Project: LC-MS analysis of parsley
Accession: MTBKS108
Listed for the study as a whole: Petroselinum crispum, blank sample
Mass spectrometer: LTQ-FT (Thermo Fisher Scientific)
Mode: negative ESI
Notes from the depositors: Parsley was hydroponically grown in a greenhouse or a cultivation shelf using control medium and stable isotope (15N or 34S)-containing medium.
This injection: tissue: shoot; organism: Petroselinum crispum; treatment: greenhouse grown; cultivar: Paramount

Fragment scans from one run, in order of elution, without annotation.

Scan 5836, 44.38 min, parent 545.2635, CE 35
(425.2392 3)
(511.2808 7)
(527.3104 100)
(529.1920 3)

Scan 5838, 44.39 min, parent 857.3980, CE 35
(357.2925 8)
(501.3777 5)
(519.3973 19)
(677.4988 3)
(681.3356 39)
(695.1436 3)
(777.5677 3)
(795.3915 2)
(797.5230 5)
(813.4108 3)
(821.2993 4)
(839.3659 100)
(840.3672 3)

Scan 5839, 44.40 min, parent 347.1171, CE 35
(155.0791 19)
(205.1770 13)
(223.1606 6)
(267.1290 100)
(303.1164 12)
(319.1919 2)
(328.1193 2)
(329.2558 21)

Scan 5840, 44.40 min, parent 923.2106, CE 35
(326.3275 2)
(399.0845 3)
(493.5947 2)
(555.3080 7)
(563.2120 2)
(581.4789 6)
(599.1431 100)
(614.3773 2)
(616.1078 7)
(641.2924 9)
(671.3448 3)
(697.4588 2)
(701.2065 12)
(743.2342 20)
(747.4824 5)
(761.2773 65)
(791.5493 2)
(827.5540 3)
(861.4575 3)
(879.2303 6)
(905.3098 6)

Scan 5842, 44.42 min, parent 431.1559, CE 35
(163.2006 12)
(219.0829 25)
(239.1152 23)
(250.2772 17)
(269.2169 55)
(299.2976 47)
(310.9614 53)
(311.7165 14)
(323.1062 17)
(341.1697 43)
(344.1404 14)
(360.9588 11)
(371.1497 45)
(385.2322 100)
(387.3570 35)
(389.1844 15)
(391.0194 36)
(399.3229 38)
(401.3446 11)
(402.3629 16)
(403.0544 13)
(412.1352 34)

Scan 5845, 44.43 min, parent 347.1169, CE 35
(155.0619 21)
(205.2537 14)
(223.1842 6)
(267.2630 100)
(303.1925 14)
(329.2345 20)

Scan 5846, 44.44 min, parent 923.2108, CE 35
(331.2662 2)
(399.0570 2)
(446.9830 3)
(459.4375 3)
(493.4043 2)
(555.3442 4)
(563.2260 4)
(579.3203 4)
(599.2291 100)
(615.3979 2)
(671.3860 3)
(695.2170 3)
(701.0682 5)
(725.1154 3)
(743.2965 7)
(761.2614 38)
(877.3553 2)
(879.3212 4)
(903.5069 2)
(905.3010 16)

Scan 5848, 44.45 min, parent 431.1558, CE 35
(137.0937 6)
(149.8133 6)
(151.8163 6)
(223.0981 7)
(238.1830 7)
(251.1442 42)
(265.1296 6)
(267.2880 26)
(268.0210 14)
(269.1447 100)
(288.1423 12)
(298.2460 9)
(311.0054 15)
(316.8742 6)
(337.2193 4)
(339.0065 11)
(341.8593 13)
(355.2036 6)
(370.2565 30)
(383.2130 10)
(387.3932 8)
(389.3317 21)
(399.3118 32)
(403.2187 28)
(413.2808 17)

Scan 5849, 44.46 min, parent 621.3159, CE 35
(207.1802 2)
(213.1595 2)
(239.1664 3)
(241.0648 5)
(267.2328 2)
(283.9969 79)
(285.0139 98)
(299.0698 3)
(309.1842 9)
(327.0984 4)
(339.1969 5)
(351.1605 2)
(399.1508 14)
(445.3884 3)
(459.1519 2)
(471.2274 9)
(489.2249 44)
(490.2762 3)
(499.2275 4)
(561.1306 86)
(562.1209 3)
(579.1219 100)
(580.1732 4)
(603.2880 15)

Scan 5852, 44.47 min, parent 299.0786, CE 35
(212.1380 2)
(239.1040 100)
(240.0536 9)
(255.0930 49)
(256.1307 5)
(257.0981 3)
(284.0318 8)

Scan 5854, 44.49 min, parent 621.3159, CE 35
(213.1730 4)
(232.9904 2)
(241.1322 5)
(266.7871 4)
(283.9585 64)
(285.0669 76)
(286.2191 2)
(309.1292 12)
(327.1570 2)
(381.1785 3)
(399.2375 21)
(459.2757 3)
(471.1370 4)
(489.2361 46)
(490.2675 3)
(499.2783 10)
(561.1977 67)
(577.1813 4)
(579.1860 100)
(603.3350 12)

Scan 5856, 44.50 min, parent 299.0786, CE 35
(239.0372 100)
(240.0949 8)
(255.0755 44)
(256.1019 4)
(257.1412 4)
(283.9850 9)

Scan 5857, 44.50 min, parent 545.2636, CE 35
(512.3140 4)
(513.3087 2)
(528.2649 100)
(529.2863 35)
(530.3406 3)

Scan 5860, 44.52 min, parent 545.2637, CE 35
(293.1199 2)
(311.0829 10)
(371.3365 2)
(385.1200 4)
(487.3216 3)
(501.1755 8)
(503.1811 5)
(512.3626 5)
(513.3149 2)
(528.2656 100)
(529.2601 40)
(530.3007 3)

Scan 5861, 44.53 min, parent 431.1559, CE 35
(137.9133 27)
(158.8435 30)
(160.9880 34)
(225.1750 17)
(251.3123 85)
(253.9125 34)
(269.2470 41)
(289.3227 9)
(292.7816 35)
(297.2762 13)
(298.8380 12)
(311.7094 38)
(312.3839 16)
(349.4326 23)
(369.9818 24)
(371.1783 12)
(373.4187 29)
(386.3019 30)
(387.1891 28)
(393.1443 14)
(400.1248 14)
(403.0692 32)
(405.1068 69)
(413.4195 33)
(414.0894 100)
(418.3342 32)

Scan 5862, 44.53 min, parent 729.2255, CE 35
(270.9404 20)
(283.2424 13)
(489.2701 12)
(519.3784 14)
(531.4258 14)
(541.6393 13)
(545.2495 44)
(549.3518 32)
(552.5742 64)
(553.4601 38)
(563.1477 39)
(565.3339 22)
(566.6711 56)
(567.2810 100)
(605.2044 42)
(639.4139 20)
(643.2503 27)
(667.0630 12)
(667.9011 19)
(668.6137 20)
(683.8072 33)
(684.6041 64)
(685.4395 98)
(692.3367 19)
(693.3235 13)
(706.8400 21)
(710.3594 29)
(711.3860 94)

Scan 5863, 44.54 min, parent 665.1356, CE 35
(283.1204 2)
(309.2814 3)
(345.1649 2)
(470.3302 7)
(471.4462 5)
(485.3339 2)
(487.2520 11)
(488.3137 33)
(489.3123 100)
(506.3766 5)
(507.3679 3)
(563.3881 2)
(579.1553 3)
(582.2396 3)
(586.4901 3)
(603.3580 11)
(604.5202 2)
(605.2961 5)
(619.2919 25)
(620.3046 11)
(621.3049 11)
(628.4689 3)
(629.4323 3)
(646.5004 25)
(647.3722 30)

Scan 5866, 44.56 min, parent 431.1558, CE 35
(147.1695 4)
(180.0586 4)
(209.2110 4)
(251.2167 20)
(268.1374 32)
(269.0949 7)
(269.8844 8)
(281.0138 6)
(292.1610 8)
(296.3712 4)
(312.2418 23)
(340.2219 4)
(345.1813 12)
(350.9057 4)
(354.6890 7)
(371.3806 25)
(372.2790 5)
(375.2757 8)
(376.4594 20)
(387.7346 18)
(388.4624 100)
(389.3404 47)
(400.3145 13)
(413.4046 24)

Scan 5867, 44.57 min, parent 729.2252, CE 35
(219.0817 7)
(346.0847 9)
(347.3799 17)
(364.0174 11)
(417.1433 10)
(445.1070 10)
(505.2687 15)
(523.0109 8)
(545.0085 17)
(549.2875 18)
(551.5460 21)
(552.3712 36)
(553.4344 56)
(563.2311 24)
(567.2000 59)
(605.2141 15)
(627.4905 9)
(647.8683 18)
(668.4091 15)
(669.2139 17)
(684.1127 36)
(685.2899 100)
(686.4543 9)
(693.3303 15)
(698.3423 28)
(710.2386 32)
(711.0952 72)
(711.7055 13)

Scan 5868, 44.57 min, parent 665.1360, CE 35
(300.9976 3)
(327.2172 3)
(345.2068 2)
(471.3516 4)
(487.2450 4)
(488.2939 26)
(489.4446 100)
(521.2426 4)
(603.4436 6)
(604.6111 6)
(605.4830 7)
(617.3428 2)
(619.2658 18)
(620.5428 8)
(621.2881 10)
(646.4199 19)
(647.2957 40)

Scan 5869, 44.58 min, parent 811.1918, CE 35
(605.3909 2)
(634.2670 3)
(635.3011 2)
(767.1879 100)
(792.5283 3)

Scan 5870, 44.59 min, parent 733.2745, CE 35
(269.0908 29)
(297.3052 9)
(316.9776 10)
(347.1578 10)
(417.1609 15)
(503.2377 11)
(537.3538 15)
(545.8284 54)
(556.2958 18)
(563.2191 28)
(564.1984 100)
(605.1569 25)
(606.1731 32)
(612.1307 10)
(613.3005 14)
(615.2366 16)
(643.3411 37)
(647.1956 29)
(658.9742 11)
(671.5035 13)
(673.3338 36)
(687.0602 13)
(689.1831 88)
(697.4158 16)
(701.0001 13)
(703.1776 8)
(714.6705 11)
(715.3194 35)

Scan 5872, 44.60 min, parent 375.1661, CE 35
(165.9457 6)
(172.8040 3)
(179.1191 3)
(191.1685 5)
(203.1182 3)
(213.0894 5)
(270.0964 4)
(287.1251 4)
(291.0432 2)
(295.1944 4)
(313.2239 8)
(315.2374 3)
(319.1561 3)
(324.8354 2)
(327.0726 8)
(329.2531 100)
(331.0975 3)
(333.3174 18)
(337.3667 16)
(343.3940 7)
(344.9081 6)
(357.2337 19)

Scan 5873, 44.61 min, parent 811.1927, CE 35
(767.1473 100)

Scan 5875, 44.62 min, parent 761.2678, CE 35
(259.1434 6)
(274.2656 7)
(301.1988 6)
(318.2863 11)
(399.0220 11)
(417.2126 10)
(419.1851 18)
(447.2336 5)
(475.3691 4)
(553.0829 100)
(554.7614 8)
(557.3221 8)
(581.0394 8)
(585.3080 8)
(597.2316 18)
(598.5331 12)
(599.2973 56)
(641.4740 16)
(671.1902 4)
(701.1517 15)
(717.1484 13)
(719.3307 7)
(725.2308 87)
(730.4248 4)
(739.2982 6)
(740.0674 5)
(742.4941 15)
(743.3508 39)

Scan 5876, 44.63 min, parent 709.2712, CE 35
(268.9335 3)
(384.2261 2)
(416.2208 2)
(515.3364 7)
(533.4579 18)
(545.2753 4)
(615.2388 2)
(633.2932 4)
(641.2548 5)
(647.1672 7)
(649.2465 14)
(659.2006 27)
(664.7747 3)
(665.4729 5)
(673.2369 8)
(677.2266 55)
(679.2592 7)
(691.2388 100)

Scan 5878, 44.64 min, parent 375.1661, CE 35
(150.1755 2)
(161.0452 4)
(168.7980 2)
(191.0074 9)
(202.0809 3)
(203.2215 2)
(283.1060 3)
(289.0688 6)
(312.9942 6)
(327.1931 17)
(329.2948 100)
(333.1472 5)
(343.4174 3)
(345.2927 5)
(346.8947 2)
(355.2138 4)
(356.2477 3)
(357.1264 22)
(359.0231 13)

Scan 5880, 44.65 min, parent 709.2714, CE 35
(269.1725 4)
(384.2549 2)
(515.3427 5)
(533.3726 14)
(545.1509 2)
(615.3004 2)
(631.2899 3)
(633.2765 4)
(641.2813 3)
(647.3107 7)
(648.7265 3)
(649.3539 12)
(659.1714 22)
(665.3116 7)
(673.2744 8)
(676.5732 3)
(677.1983 47)
(679.2762 9)
(691.2073 100)

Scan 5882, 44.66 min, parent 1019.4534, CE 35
(843.4053 100)
(1001.4032 4)

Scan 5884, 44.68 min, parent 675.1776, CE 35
(277.1383 14)
(335.3305 12)
(343.2652 36)
(345.2616 59)
(359.1616 12)
(363.1420 33)
(372.8552 16)
(383.2043 47)
(405.1630 12)
(487.3126 27)
(507.2355 14)
(511.1857 57)
(512.1812 34)
(513.2395 100)
(535.3333 25)
(545.2698 20)
(553.2921 42)
(565.0435 29)
(615.3894 54)
(628.3434 18)
(629.4143 32)
(630.5016 38)
(631.3171 45)
(639.2550 33)
(643.1348 51)
(647.3793 18)
(656.3791 27)
(657.3265 90)

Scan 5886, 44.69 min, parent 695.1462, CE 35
(269.1747 18)
(321.2244 2)
(339.2515 3)
(357.2551 5)
(431.3376 3)
(501.3110 6)
(519.2910 44)
(532.3005 5)
(559.4358 2)
(563.1229 29)
(572.8934 2)
(574.4636 7)
(577.4378 2)
(607.3829 3)
(615.3638 4)
(632.3300 3)
(634.3143 5)
(635.2993 8)
(650.2346 22)
(651.1832 100)
(658.2067 3)
(659.4657 2)
(662.3002 3)
(665.4477 4)
(676.2715 36)
(677.3745 75)

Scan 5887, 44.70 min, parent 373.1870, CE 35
(115.0151 7)
(151.9270 8)
(163.0733 15)
(169.0834 7)
(171.0899 9)
(179.1405 18)
(198.7833 6)
(218.9949 7)
(237.1159 7)
(255.0598 10)
(271.2613 9)
(285.3508 18)
(295.7880 9)
(296.9845 20)
(299.2294 22)
(307.3081 12)
(309.0847 6)
(311.0164 13)
(313.1606 100)
(314.2288 16)
(319.3151 31)
(323.2311 8)
(325.2809 12)
(329.0173 56)
(342.9947 63)
(353.2798 9)
(355.2146 39)
(358.1202 19)

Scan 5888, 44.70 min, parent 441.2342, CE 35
(148.8963 10)
(181.1574 7)
(185.1146 4)
(189.1086 5)
(218.9852 9)
(233.1944 5)
(237.1270 16)
(243.3077 5)
(251.2644 6)
(261.1850 17)
(277.1443 8)
(279.2937 13)
(281.2042 17)
(308.2726 22)
(321.1281 9)
(325.1355 9)
(333.0495 9)
(339.2483 11)
(352.4026 12)
(362.4118 5)
(365.2571 10)
(380.9108 4)
(383.3502 4)
(395.2044 100)
(397.2652 46)
(405.3222 7)
(423.1608 11)
(424.5121 15)

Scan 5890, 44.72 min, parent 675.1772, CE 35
(343.0892 14)
(345.0900 19)
(363.1935 18)
(383.1718 100)
(417.3353 6)
(418.3903 7)
(495.2200 8)
(511.2765 23)
(512.1360 12)
(513.2394 52)
(531.3334 7)
(545.0362 10)
(553.2805 9)
(555.1251 9)
(565.4217 9)
(585.2698 10)
(586.7951 16)
(589.2258 7)
(599.3581 9)
(601.4365 6)
(613.3358 6)
(615.3373 50)
(629.3266 11)
(630.3832 12)
(631.1974 24)
(642.9789 16)
(656.4387 14)
(657.3431 34)

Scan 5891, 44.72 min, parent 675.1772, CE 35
(226.2569 24)
(284.2800 14)
(364.2149 22)
(374.1167 15)
(447.4496 17)
(477.3493 21)
(487.1897 14)
(496.2092 16)
(511.3094 35)
(513.2257 69)
(514.3226 56)
(554.4618 52)
(558.1264 21)
(586.2277 24)
(589.4745 35)
(590.5142 19)
(599.9486 15)
(615.2877 73)
(616.3137 63)
(632.4333 50)
(643.2464 24)
(644.2657 33)
(645.5207 26)
(648.6232 20)
(657.3834 82)
(658.2926 100)
(660.5841 41)
(661.4261 22)

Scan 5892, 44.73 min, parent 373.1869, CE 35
(182.7979 9)
(196.0940 8)
(200.2304 2)
(203.0256 5)
(210.8739 7)
(219.1489 22)
(231.1452 8)
(243.1348 7)
(249.0378 5)
(285.2766 10)
(293.3256 9)
(313.1554 100)
(325.2803 15)
(327.1046 7)
(329.2269 8)
(329.9815 28)
(332.2802 11)
(341.2191 9)
(343.1628 86)
(355.1741 19)
(356.9553 18)
(358.3246 27)

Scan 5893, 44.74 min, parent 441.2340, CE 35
(148.9921 10)
(168.0924 17)
(193.2471 36)
(203.1457 17)
(219.2698 10)
(237.2820 31)
(277.1637 37)
(295.0424 14)
(307.1732 20)
(308.3133 16)
(309.3013 13)
(319.3492 17)
(321.2104 75)
(339.3708 100)
(355.2768 33)
(381.3958 28)
(383.2674 13)
(397.2065 51)
(423.3872 12)

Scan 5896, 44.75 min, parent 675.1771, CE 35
(309.1732 19)
(334.9600 22)
(417.1583 16)
(418.1675 26)
(424.2901 19)
(449.5388 16)
(474.3037 17)
(477.4995 20)
(481.2606 22)
(487.4611 18)
(511.9724 34)
(513.1934 41)
(514.2764 91)
(554.2975 23)
(567.2010 24)
(587.8530 22)
(595.2453 69)
(599.1521 22)
(615.0576 100)
(615.7813 42)
(616.4383 84)
(630.1326 19)
(632.2178 46)
(644.4208 28)
(646.3362 19)
(657.7045 81)
(658.4841 39)
(666.5370 16)

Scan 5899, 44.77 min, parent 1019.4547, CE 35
(825.4224 3)
(843.4026 100)
(1001.3712 4)

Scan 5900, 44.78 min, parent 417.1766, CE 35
(149.1743 13)
(151.9053 40)
(153.0175 28)
(179.2241 14)
(207.0847 90)
(223.9806 55)
(241.1369 64)
(255.1766 26)
(267.1732 81)
(285.1872 40)
(295.3636 98)
(327.2733 22)
(357.3696 49)
(385.1231 65)
(389.1875 57)
(399.2683 100)
(401.0187 63)

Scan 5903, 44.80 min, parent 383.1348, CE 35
(164.0686 26)
(179.0975 100)
(341.2260 4)
(365.1194 2)

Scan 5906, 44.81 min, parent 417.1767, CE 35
(151.0572 25)
(151.9247 35)
(162.9889 10)
(167.1572 15)
(179.1782 16)
(218.9487 18)
(223.2385 8)
(237.0618 14)
(241.0748 36)
(242.1363 18)
(255.1999 47)
(285.0112 100)
(292.2292 14)
(325.2717 10)
(329.6572 13)
(341.2904 21)
(373.1130 14)
(381.3475 10)
(389.0578 14)
(398.2060 21)
(399.1905 89)
(400.2455 10)

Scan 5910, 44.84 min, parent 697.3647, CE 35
(271.2204 2)
(305.1887 4)
(313.3823 2)
(337.1630 2)
(341.3907 2)
(359.3305 17)
(433.1705 2)
(503.4150 8)
(520.2656 7)
(521.3538 61)
(560.8053 2)
(561.5229 3)
(578.7489 2)
(609.4777 4)
(617.4103 12)
(635.3217 7)
(636.5883 3)
(637.4367 10)
(648.9572 2)
(649.5665 8)
(653.2541 7)
(661.5486 7)
(665.8326 2)
(667.3295 10)
(678.4861 48)
(679.3704 100)

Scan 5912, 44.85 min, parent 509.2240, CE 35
(311.1891 3)
(327.3011 2)
(329.3796 17)
(347.3417 49)
(441.2131 6)
(449.3749 2)
(463.3149 100)
(465.2317 4)
(473.2410 2)
(491.3143 36)

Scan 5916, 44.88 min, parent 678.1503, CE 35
(283.1777 5)
(408.1326 5)
(428.9810 10)
(443.1698 10)
(463.2509 6)
(481.5872 7)
(501.4526 18)
(513.1639 14)
(515.0787 6)
(537.3643 12)
(538.3553 12)
(543.3768 9)
(556.2693 55)
(557.6985 10)
(575.2869 10)
(581.4589 11)
(586.9207 8)
(589.2729 7)
(601.6030 12)
(617.0608 9)
(618.5187 8)
(619.1915 8)
(621.2147 8)
(633.7375 36)
(635.4160 11)
(645.2703 12)
(659.2612 100)
(660.2531 5)

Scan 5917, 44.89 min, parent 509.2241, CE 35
(329.3702 4)
(347.2987 7)
(441.3524 3)
(463.3286 100)
(491.3409 6)

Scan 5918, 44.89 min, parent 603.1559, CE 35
(172.8600 3)
(297.3314 2)
(315.1555 5)
(373.0554 2)
(399.0616 6)
(403.0878 12)
(417.1323 17)
(422.9377 3)
(427.2128 6)
(429.2100 90)
(447.1664 69)
(460.1868 4)
(523.6505 6)
(537.2810 5)
(543.2997 8)
(545.2242 12)
(557.1894 29)
(559.2251 100)
(561.2890 6)
(585.2391 35)

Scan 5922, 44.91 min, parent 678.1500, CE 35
(353.8304 16)
(405.3441 12)
(435.2040 24)
(462.4232 32)
(465.1570 16)
(480.4180 12)
(513.2322 43)
(514.8173 14)
(516.3540 10)
(539.9512 21)
(554.9991 15)
(556.3998 32)
(559.4739 17)
(587.5480 16)
(592.1645 10)
(615.4460 10)
(616.2337 18)
(617.3560 19)
(624.4454 33)
(632.5261 13)
(633.4133 99)
(634.2339 22)
(641.2675 12)
(645.0582 11)
(647.9443 63)
(657.4229 15)
(659.4818 100)
(660.3081 83)

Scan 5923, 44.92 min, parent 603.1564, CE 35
(173.1363 6)
(179.0296 3)
(271.1567 3)
(284.8066 3)
(315.0970 5)
(399.1782 15)
(403.1390 17)
(403.8282 4)
(417.1682 16)
(429.1536 82)
(447.2198 69)
(453.0861 3)
(460.0870 2)
(471.2109 6)
(483.2556 3)
(527.1113 2)
(541.3777 2)
(545.3073 2)
(557.1262 13)
(559.2390 100)
(585.1972 21)
(588.5156 4)

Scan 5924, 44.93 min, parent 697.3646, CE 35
(313.3394 2)
(357.3831 2)
(359.2161 19)
(433.3818 3)
(502.9436 4)
(520.3145 7)
(521.3914 46)
(535.2056 3)
(547.2253 2)
(579.3353 2)
(609.4383 7)
(617.4306 8)
(635.5652 6)
(636.4443 2)
(637.4027 11)
(649.3752 7)
(652.8099 5)
(661.4525 7)
(666.1693 2)
(667.4387 8)
(678.4429 48)
(679.4551 100)

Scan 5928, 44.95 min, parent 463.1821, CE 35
(142.9582 2)
(148.9438 11)
(156.8829 3)
(160.8916 3)
(173.0900 5)
(174.9454 6)
(191.0775 7)
(192.9060 50)
(235.0602 25)
(293.1160 9)
(300.1117 30)
(301.0908 100)
(331.1319 26)
(337.1205 16)
(343.2209 4)
(403.1167 3)
(445.1854 13)
